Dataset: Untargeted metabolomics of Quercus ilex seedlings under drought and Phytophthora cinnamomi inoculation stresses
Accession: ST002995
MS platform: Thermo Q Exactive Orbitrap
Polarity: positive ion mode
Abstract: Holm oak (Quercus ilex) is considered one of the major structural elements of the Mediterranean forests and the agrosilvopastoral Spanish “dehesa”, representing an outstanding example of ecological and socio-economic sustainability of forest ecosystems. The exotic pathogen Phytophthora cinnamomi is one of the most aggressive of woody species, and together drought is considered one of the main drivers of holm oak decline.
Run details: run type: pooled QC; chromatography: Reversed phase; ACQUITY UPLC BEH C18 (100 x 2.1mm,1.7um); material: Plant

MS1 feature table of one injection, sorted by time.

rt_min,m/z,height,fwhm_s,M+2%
5.02,464.1811,3.2e6,3,-
5.02,217.1906,1.9e6,4,-
5.03,226.1409,8.5e6,4,-
5.03,211.0962,2.0e6,3,-
5.03,209.0804,1.8e6,6,-
5.03,477.1934,1.8e6,2,-
5.03,195.0650,2.8e6,3,-
5.03,273.0752,2.7e6,3,-
5.03,417.1513,2.0e6,2,-
5.03,177.0543,1.4e6,3,-
5.04,211.1299,5.1e6,4,-
5.04,137.0959,1.2e7,3,-
5.04,557.1831,3.2e6,3,-
5.04,465.1711,1.4e6,2,-
5.05,267.1222,3.7e6,3,-
5.05,443.1667,3.0e6,3,-
5.05,121.1009,6.1e6,1,-
5.05,213.1119,2.3e6,3,-
5.05,319.0441,1.8e6,3,-
5.05,387.2006,1.7e6,7,-
5.06,287.1484,1.0e7,3,-
5.06,481.0968,9.8e6,3,5
5.06,505.1306,3.6e6,2,-
5.06,345.1516,2.8e6,2,-
5.06,503.0787,2.7e6,3,-
5.07,411.1983,1.0e7,3,-
5.07,209.1530,9.2e6,3,-
5.07,406.2428,6.8e6,3,-
5.07,223.1324,3.0e6,3,-
5.07,244.1215,2.8e6,3,-
5.07,231.1560,2.5e6,3,-
5.07,155.1063,2.2e6,7,-
5.07,227.0911,1.9e6,3,-
5.07,141.0907,1.5e6,4,-
5.07,270.2058,1.2e7,3,-
5.07,169.0492,1.1e7,3,-
5.07,147.1165,9.6e6,3,-
5.07,121.1009,8.4e6,2,-
5.07,309.1005,7.3e6,3,-
5.07,107.0853,7.3e6,3,-
5.07,471.2708,6.8e6,2,-
5.07,151.0750,5.6e6,3,-
5.07,151.1478,5.1e6,3,-
5.07,356.0910,4.7e6,3,-
5.07,105.0696,4.2e6,3,-
5.07,85.0645,4.1e6,3,-
5.07,341.1266,3.0e6,3,-
5.07,324.0649,2.9e6,3,-
5.07,411.1617,2.7e6,2,-
5.07,109.0645,2.7e6,3,-
5.07,263.1040,2.7e6,3,-
5.07,476.2484,2.5e6,2,-
5.07,356.1919,2.5e6,2,-
5.07,326.1632,2.5e6,2,-
5.07,549.2131,2.3e6,2,-
5.07,131.0852,1.6e6,3,-
5.08,317.1378,9.4e6,3,-
5.08,239.1637,7.5e6,3,-
5.08,165.0907,6.8e6,3,-
5.08,182.1172,5.4e6,3,-
5.08,510.2326,4.7e6,3,-
5.08,193.0856,4.3e6,5,-
5.08,515.1881,3.8e6,2,-
5.08,315.0704,3.7e6,2,-
5.08,123.1165,3.7e6,3,-
5.08,265.0153,2.1e6,3,-
5.08,249.1452,1.8e6,3,-
5.08,233.0776,1.7e6,2,-
5.08,249.0429,1.6e6,3,-
5.08,153.0907,1.5e6,4,-
5.08,133.0645,1.5e6,3,-
5.08,139.0750,1.4e6,3,-
5.08,496.1804,3.1e6,2,-
5.08,501.1359,2.4e6,2,-
5.08,463.1938,2.0e6,3,-
5.08,171.1375,1.8e6,7,-
5.08,125.0958,1.6e6,3,-
5.08,523.1909,1.5e6,3,-
5.09,435.1276,1.9e6,3,-
5.09,331.1283,1.7e6,3,-
5.09,479.1527,1.4e6,4,-
5.09,437.2139,1.8e6,2,-
5.10,434.2012,2.0e6,3,-
5.10,439.1566,1.7e6,3,-
5.10,129.0542,2.4e6,2,-
5.10,205.1069,1.5e6,3,-
5.11,127.0751,5.2e6,3,-
5.11,131.0700,5.1e6,3,-
5.11,423.1852,4.0e6,3,-
5.11,291.0157,3.9e6,2,-
5.11,275.0433,3.9e6,3,-
5.11,403.1565,3.0e6,2,-
5.11,236.1487,2.5e6,3,-
5.11,355.1719,1.9e6,5,-
5.11,229.0468,1.5e6,3,-
5.11,173.0807,1.5e6,3,-
5.11,290.0078,1.3e6,2,-
5.11,103.0751,1.3e6,68,-
5.11,219.1011,1.2e7,3,-
5.11,458.2222,1.1e7,3,4
5.11,441.1957,4.2e6,3,-
5.11,335.1328,1.6e6,4,-
5.11,545.1982,1.6e6,2,-
5.11,240.0749,1.5e6,3,-
5.12,557.1828,2.3e6,3,-
5.12,125.9859,1.5e6,6,-
5.12,475.1931,1.5e6,2,-
5.12,551.1861,1.4e6,3,-
5.13,401.1586,4.2e6,3,-
5.13,765.2560,2.7e6,3,-
5.13,419.1691,2.1e6,2,-
5.13,265.1065,1.5e6,2,-
5.13,570.2533,3.4e6,3,-
5.13,575.2086,3.0e6,3,-
5.13,267.1222,2.9e6,2,-
5.13,387.1277,1.4e6,3,-
5.14,404.1542,6.8e6,3,-
5.14,197.0805,6.0e6,3,-
5.14,105.0332,4.4e6,3,-
5.14,369.1173,4.1e6,3,-
5.14,179.0698,4.0e6,3,-
5.14,129.0543,2.8e6,9,-
5.14,409.1824,1.3e7,3,3
5.14,404.2270,4.5e6,3,-
5.15,151.1114,9.7e6,3,-
5.15,365.1336,6.7e6,3,-
5.15,383.1304,3.9e6,3,7
5.15,109.0646,3.2e6,3,-
5.15,378.1750,2.6e6,2,-
5.15,353.1564,1.1e7,3,2
5.15,109.1010,8.4e6,3,-
5.15,169.1219,6.7e6,3,-
5.15,163.0750,5.1e6,5,-
5.15,387.1406,2.5e6,4,-
5.15,131.0489,2.3e6,5,-
5.15,128.1067,1.5e6,4,-
5.15,476.3055,1.4e6,3,-
5.17,187.1325,2.1e6,4,-
5.18,273.0752,6.3e6,3,-
5.18,227.1248,4.0e6,3,-
5.18,307.1283,3.5e6,3,-
5.18,529.1881,2.1e6,3,-
5.18,437.1410,1.8e6,4,-
5.18,457.1097,1.5e6,3,-
5.18,315.0705,4.4e6,3,-
5.18,531.1463,3.1e6,2,-
5.18,526.1910,2.3e6,3,-
5.18,153.0178,1.6e6,3,-
5.19,607.2350,1.4e6,3,-
5.19,219.0986,1.1e7,3,-
5.19,242.1746,6.7e6,3,-
5.19,412.2170,3.2e6,3,-
5.20,417.1723,5.4e6,3,7
5.20,445.1095,1.4e6,3,-
5.20,411.1981,7.5e6,3,-
5.20,433.1672,6.9e6,3,-
5.20,423.1254,2.5e6,3,-
5.20,191.1427,2.3e6,3,-
5.21,389.2163,1.0e7,3,3
5.21,209.1533,8.4e6,3,-
5.21,575.2088,1.0e7,3,7
5.22,570.2535,1.1e7,3,6
5.22,251.1272,3.3e6,4,-
5.22,202.1434,2.8e6,3,-
5.22,225.1092,4.6e6,3,-
5.22,541.1882,2.1e6,3,-
5.22,211.0962,2.0e6,4,-
5.22,623.2299,1.7e6,3,-
5.22,551.1867,1.4e6,4,-
5.23,487.2140,6.3e6,3,-
5.23,483.1464,5.6e6,3,-
5.23,639.0944,3.6e6,3,9
5.23,185.1169,3.1e6,3,-
5.23,371.1669,8.5e6,3,-
5.23,353.1564,2.2e6,5,-
5.24,153.1271,7.7e6,3,-
5.24,169.1220,6.9e6,3,-
5.24,477.1933,6.6e6,3,-
5.24,501.1932,5.7e6,6,-
5.24,348.2010,3.7e6,3,-
5.24,496.2377,2.9e6,5,-
5.24,197.0806,2.7e6,3,-
5.24,489.1569,1.4e6,2,-
5.25,395.1692,1.3e6,3,-
5.25,317.1378,4.7e6,3,-
5.25,505.2034,2.7e6,2,-
5.25,567.2420,1.8e6,3,-
5.25,612.3003,1.6e6,2,-
5.25,375.1618,1.5e6,3,-
5.26,347.1482,5.1e6,3,-
5.26,179.0699,2.1e6,4,-
5.26,209.1143,3.1e6,3,-
5.26,399.1406,1.4e6,3,-
5.27,581.2193,1.8e6,3,-
5.27,431.1667,1.5e6,3,-
5.28,275.0909,5.0e6,3,-
5.28,223.0935,3.2e6,3,-
5.28,465.1359,1.5e6,4,-
5.28,571.1985,1.4e6,2,-
5.28,487.1776,3.8e6,3,-
